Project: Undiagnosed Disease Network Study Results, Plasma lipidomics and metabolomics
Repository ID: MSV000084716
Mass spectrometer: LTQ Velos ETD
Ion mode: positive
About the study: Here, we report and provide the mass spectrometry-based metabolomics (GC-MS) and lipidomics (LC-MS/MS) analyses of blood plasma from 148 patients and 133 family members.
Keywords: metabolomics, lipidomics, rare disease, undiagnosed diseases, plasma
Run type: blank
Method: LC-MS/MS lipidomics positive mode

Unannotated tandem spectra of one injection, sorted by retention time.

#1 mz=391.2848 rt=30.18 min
strong (>30%): 113.1120 148.9896 150.0126 279.1952 280.1792 374.2958
medium (5-30%): 71.0896 114.1149 167.0244 168.1391 195.1301 261.1469 262.0891 332.2164 356.3219 357.2033 373.3649 375.2268

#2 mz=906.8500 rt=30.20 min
strong (>30%): 283.2640 311.2953 906.8502
medium (5-30%): 255.2328 284.2675 312.2987

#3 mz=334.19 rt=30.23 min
strong (>30%): 104.9924 215.1284 334.1933
medium (5-30%): 91.0539 240.2702 241.2726
weak (<5%): 231.9415 316.1858

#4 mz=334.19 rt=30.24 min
strong (>30%): 105.0477 215.2218 274.1850 275.9441 316.1956 317.2621
medium (5-30%): 97.0976 99.0823 101.1208 109.1360 113.1510 115.1430 123.1271 131.1281 138.1264 151.1673 171.1353 203.2199 205.2348 249.0444 259.2303 271.2106 273.1973 288.2135 290.2271 298.0912 299.1811 306.3157

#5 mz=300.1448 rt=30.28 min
strong (>30%): 200.1840 282.2292 283.1789
medium (5-30%): 199.1328 225.1143 240.1390 241.2216 242.1244 244.1142 254.2450 257.9992 259.1031 264.2098 265.2683 271.9971 273.2767

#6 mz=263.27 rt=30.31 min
strong (>30%): 132.1386
medium (5-30%): 104.9924

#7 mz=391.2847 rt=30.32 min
strong (>30%): 113.1197 149.0244 150.0310 279.1850 280.1704
medium (5-30%): 114.1370 167.0026 168.1530 261.1977 262.1099 331.9650 332.9745 334.0726 357.1522 373.4483 374.3126 375.2595
weak (<5%): 350.2595

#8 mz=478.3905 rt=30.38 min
strong (>30%): 419.2748 460.3987 461.3253
medium (5-30%): 335.3089 337.3376 347.2415 348.2761 363.1918 365.3281 379.2219 391.2701 393.0641 394.1145 404.3007 415.3187 417.4039 418.2765 420.3176 421.2214 432.4519 433.3683 434.3453 435.3451 442.4071 443.3372 450.4729 462.1811
weak (<5%): 293.1319

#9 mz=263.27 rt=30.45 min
strong (>30%): 132.1386
weak (<5%): 104.9924

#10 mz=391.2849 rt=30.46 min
strong (>30%): 149.0325 150.0066 279.1474 280.1970 374.3029
medium (5-30%): 113.1225 167.0406 168.0996 261.2678 262.1463 307.2083 332.0485 357.3055 373.3988 375.1900
weak (<5%): 195.1612 356.3667

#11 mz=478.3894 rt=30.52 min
strong (>30%): 418.2343 460.3752 461.2707
medium (5-30%): 123.1554 251.2304 307.1690 348.2142 349.2436 365.2577 375.3070 379.2934 390.3764 391.3601 393.1942 394.1065 397.3237 405.2628 415.3105 416.2433 417.3370 419.2228 420.2037 421.2057 434.3182 435.2334 442.5282 443.3492 459.5331

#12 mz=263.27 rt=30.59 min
strong (>30%): 132.1387
medium (5-30%): 104.9924

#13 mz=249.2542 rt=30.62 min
strong (>30%): 132.1347
medium (5-30%): 118.1107 231.1833

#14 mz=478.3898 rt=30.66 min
strong (>30%): 419.2000 460.3445 461.2199
medium (5-30%): 123.1587 305.0494 321.2462 341.2101 347.3175 348.2892 365.2401 391.2193 393.2053 401.4706 405.3135 415.4196 416.2699 417.3989 418.1881 420.2595 421.2383 432.3188 434.2098 435.2723 442.5053 443.2987 450.3694 459.4612 467.4171

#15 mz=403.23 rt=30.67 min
strong (>30%): 283.2638
medium (5-30%): 284.2673 384.2288

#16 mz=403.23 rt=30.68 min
strong (>30%): 283.2586 329.0795
medium (5-30%): 343.1653 384.3255 385.2805 386.1975
weak (<5%): 361.2692

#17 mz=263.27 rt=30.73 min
strong (>30%): 132.1386
medium (5-30%): 104.9923

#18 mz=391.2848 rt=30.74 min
strong (>30%): 113.1155 148.9956 149.9918 279.1635 280.1443 391.2902
medium (5-30%): 114.1015 166.9980 168.0462 261.2268 262.1678 332.2400 334.2226 357.2827 373.7243 374.4314 375.2220
weak (<5%): 195.1252

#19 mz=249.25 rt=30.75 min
strong (>30%): 132.1092
medium (5-30%): 118.1166 231.1672

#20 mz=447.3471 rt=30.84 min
strong (>30%): 85.1208 141.1107 142.1535 289.1373 290.1465 308.2438 430.3434 431.2302
medium (5-30%): 99.0592 149.0506 150.0692 166.9960 307.2109 318.1844 363.1010 385.2224 388.1942 389.3524 390.2332 391.2947 403.4372 404.2651 412.7009 413.3817 432.2286
weak (<5%): 137.1111 287.8584 402.2359

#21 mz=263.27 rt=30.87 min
strong (>30%): 132.1386
medium (5-30%): 104.9924

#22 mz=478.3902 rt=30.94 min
strong (>30%): 460.4017 461.2836
medium (5-30%): 157.0493 305.2040 321.2699 347.3405 348.3022 365.3233 379.3871 391.2887 393.0121 401.2726 414.8520 416.3537 417.4416 418.2748 419.2010 420.3981 421.3465 432.2872 434.4054 435.3228 436.2909 442.3937 443.2751 469.6815
weak (<5%): 235.2455 389.2816

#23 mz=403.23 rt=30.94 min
strong (>30%): 283.2638
medium (5-30%): 284.2673 384.2288

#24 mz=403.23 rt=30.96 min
strong (>30%): 283.2934 284.3112 329.1291
medium (5-30%): 343.0149 384.3361 385.3316
weak (<5%): 361.2727 386.2222

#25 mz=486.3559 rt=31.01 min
strong (>30%): 94.0649 133.0863 199.9412 261.7485 283.2631 407.4621 438.4050 451.4261

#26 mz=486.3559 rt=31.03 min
strong (>30%): 399.3019 468.2747 469.2958
medium (5-30%): 367.4006 398.3083 401.1725 409.2806 423.2074 426.3048 427.0585 428.2161 440.3530 442.2498 450.2953 451.3397 458.3321
weak (<5%): 239.1212 255.2737 351.2386 354.1140 414.0133 441.5208 455.9766 477.8487

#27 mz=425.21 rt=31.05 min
strong (>30%): 365.1797 407.2789 408.2731
medium (5-30%): 123.0788 180.9528 193.1862 223.1830 237.1456 239.0634 251.1231 253.1203 267.1566 281.2391 295.1268 309.1473 323.2548 325.2267 337.1671 343.0713 351.2646 363.2844 366.3145 367.1817 379.2729 380.9969 383.1660 389.2304 406.3911

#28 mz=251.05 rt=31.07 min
strong (>30%): 175.0262 233.1635
medium (5-30%): 117.1193 123.1448 125.1132 133.1187 149.1258 191.2239 193.1289 205.2277 209.0854 215.1555 234.1220
weak (<5%): 109.0398 155.1794 208.1382 223.1626

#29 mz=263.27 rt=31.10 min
strong (>30%): 132.1385
medium (5-30%): 104.9924

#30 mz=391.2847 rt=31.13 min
strong (>30%): 113.0989 149.0414 150.0112 279.2121 280.1530 374.3238
medium (5-30%): 71.0794 167.0424 168.0574 261.2876 262.1565 307.2121 332.2344 356.2838 357.2762 373.3708 375.2156
weak (<5%): 195.1703 289.0223 334.1295

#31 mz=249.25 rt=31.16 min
strong (>30%): 132.1579
medium (5-30%): 118.1347 231.1901

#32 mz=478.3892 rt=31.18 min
strong (>30%): 418.1966 460.3504 461.2526
medium (5-30%): 335.1131 347.0992 348.3097 365.2990 375.2949 378.4119 379.2938 390.2691 391.2291 393.2401 394.1311 398.2605 404.1545 415.1221 417.1815 419.2460 420.1754 421.1141 433.3394 434.2781 435.2408 442.5166 443.3325 459.2979 469.4724

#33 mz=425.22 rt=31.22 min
strong (>30%): 365.2427 407.3284
medium (5-30%): 123.0939 181.1989 209.1704 237.2187 239.2323 251.1590 267.0844 281.2060 293.3023 295.2402 307.1890 311.1024 337.2862 343.2630 351.3351 363.4453 367.2755 369.3313 379.2545 383.3145 389.3831 406.3705 408.3481
weak (<5%): 193.2396 225.2159 309.2181

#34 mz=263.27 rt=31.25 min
strong (>30%): 132.1386
medium (5-30%): 104.9924

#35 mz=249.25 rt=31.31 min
strong (>30%): 132.1116
medium (5-30%): 118.1167 231.1410

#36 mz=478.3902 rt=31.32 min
strong (>30%): 419.1642 460.4548 461.2807
medium (5-30%): 278.8957 337.3319 347.2193 364.2862 365.2105 375.2501 379.2931 391.2146 393.2060 401.4448 415.4444 416.3543 417.4585 418.2401 420.1226 421.1801 432.3303 433.3021 434.2687 435.1852 436.2705 442.3390 443.3004 459.5084 469.4836

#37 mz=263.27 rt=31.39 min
strong (>30%): 132.1386
medium (5-30%): 104.9924

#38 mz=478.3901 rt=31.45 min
strong (>30%): 418.2691 460.4388 461.3010
medium (5-30%): 157.1902 265.1848 293.2340 305.2418 347.2992 365.2420 379.2233 389.2830 390.3083 391.2176 393.1876 404.4299 405.2455 415.2630 417.4946 419.1773 420.1880 421.2217 433.2761 434.2256 435.2864 442.1964 443.1613 450.3700 459.5083

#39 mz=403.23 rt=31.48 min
strong (>30%): 283.2885 284.3058 329.1159
medium (5-30%): 343.1614 361.2598 384.3889 385.3144 386.3534

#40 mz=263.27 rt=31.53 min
strong (>30%): 132.1386
medium (5-30%): 104.9923

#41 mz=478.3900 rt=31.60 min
strong (>30%): 418.1775 419.2097 460.3499 461.2813
medium (5-30%): 293.0720 305.2702 337.3057 348.3815 365.1796 375.2376 379.2568 390.4396 391.3103 393.1615 394.0869 398.2300 415.3823 417.2616 420.1453 421.2227 433.3073 434.4969 437.1711 442.4877 443.2497 459.5052 462.2269 469.1796

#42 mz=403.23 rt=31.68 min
strong (>30%): 283.3129 284.3082 329.1425
medium (5-30%): 343.1976 384.3468 385.3370 386.2487
weak (<5%): 361.2281

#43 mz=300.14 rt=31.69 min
strong (>30%): 199.0570 282.1624 283.1036
medium (5-30%): 200.1326 226.1996 240.1509 241.0797 242.1952 244.2180 255.2326 256.2649 258.2160 264.2008 265.1480
weak (<5%): 254.3069

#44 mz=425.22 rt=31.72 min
strong (>30%): 365.2386 407.3130
medium (5-30%): 123.0516 181.0705 223.1177 237.0458 239.0489 251.1351 253.1040 267.1445 281.2875 293.2465 295.1264 307.3280 311.2310 323.2561 325.1674 337.2294 343.1216 351.2104 353.2197 367.2259 379.4360 381.2545 383.2504 389.2982 406.4642 408.2484

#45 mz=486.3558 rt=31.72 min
strong (>30%): 181.0847 197.0791 209.0785 227.9797 238.2849 242.0989 268.3230 269.1051 270.8753 283.2642 339.4170 357.3297 386.2751 388.6683

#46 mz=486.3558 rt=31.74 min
strong (>30%): 399.2288 468.3561 469.3461
medium (5-30%): 399.9464 401.2310 412.3493 423.4407 426.1821 428.2290 442.2452 450.1228 451.2979 467.4956 477.7209
weak (<5%): 409.3903 427.1336

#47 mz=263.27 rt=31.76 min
strong (>30%): 132.1385
medium (5-30%): 104.9924

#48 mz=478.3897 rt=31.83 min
strong (>30%): 460.4317 461.3171
medium (5-30%): 293.1414 307.1703 337.3482 361.3819 363.3085 365.1693 377.2581 378.1995 389.3372 390.4321 391.3193 393.2134 404.2489 415.2557 417.4713 418.2753 419.1994 420.2230 421.2850 433.3371 434.3271 435.2680 437.1691 442.1301 443.2219 459.3293

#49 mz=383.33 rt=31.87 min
strong (>30%): 365.3007
medium (5-30%): 123.0728 137.0912 163.1162 183.1984 197.2165 247.2535 251.2099 253.1572 267.2592 271.3157 281.2500 283.2607 295.1796 301.2483 309.2775 323.2132 325.1801 327.1150 337.2369 341.2582 347.3221 366.2716

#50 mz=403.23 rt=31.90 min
strong (>30%): 283.2808 284.2778 329.1801
medium (5-30%): 343.1930 384.3617 385.2556 386.1916
weak (<5%): 361.0825

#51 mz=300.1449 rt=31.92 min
strong (>30%): 199.1449 282.1263 283.1373
medium (5-30%): 200.0814 238.9730 240.1650 241.1462 242.1477 254.2947 255.2326 256.1564 258.2238 259.0784 265.1268 272.2568
weak (<5%): 123.1013 212.1512 225.2577 244.2097
